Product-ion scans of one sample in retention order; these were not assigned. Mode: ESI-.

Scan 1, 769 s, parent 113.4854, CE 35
LARGE, above 10% of base peak	68.9955

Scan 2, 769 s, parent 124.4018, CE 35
LARGE, above 10% of base peak	96.9598

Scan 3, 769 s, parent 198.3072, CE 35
LARGE, above 10% of base peak	160.8416,162.8385
SMALL, below 10%	61.9882,74.0244,153.8996,155.1074

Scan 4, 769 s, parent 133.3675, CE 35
LARGE, above 10% of base peak	62.0093,87.0450,115.9203

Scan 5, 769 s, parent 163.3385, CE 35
LARGE, above 10% of base peak	118.9923,120.0451

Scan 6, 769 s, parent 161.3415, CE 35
LARGE, above 10% of base peak	57.0344,59.0137,99.0448,101.0240,125.8725

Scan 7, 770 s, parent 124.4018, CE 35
LARGE, above 10% of base peak	96.9597

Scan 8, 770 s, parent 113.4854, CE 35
LARGE, above 10% of base peak	68.9955

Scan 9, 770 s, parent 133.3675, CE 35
LARGE, above 10% of base peak	59.0138,87.0448,115.9204

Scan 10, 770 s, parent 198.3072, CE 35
LARGE, above 10% of base peak	160.8416,162.8386
SMALL, below 10%	61.9881,74.0245,153.8996

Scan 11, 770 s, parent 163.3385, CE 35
LARGE, above 10% of base peak	118.9922,120.0452,136.0399,143.1025,159.0836

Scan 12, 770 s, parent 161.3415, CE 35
LARGE, above 10% of base peak	57.0343,59.0136,98.0561,99.0449,159.0497

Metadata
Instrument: Thermo Orbitrap Exploris 480
Run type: pooled QC
This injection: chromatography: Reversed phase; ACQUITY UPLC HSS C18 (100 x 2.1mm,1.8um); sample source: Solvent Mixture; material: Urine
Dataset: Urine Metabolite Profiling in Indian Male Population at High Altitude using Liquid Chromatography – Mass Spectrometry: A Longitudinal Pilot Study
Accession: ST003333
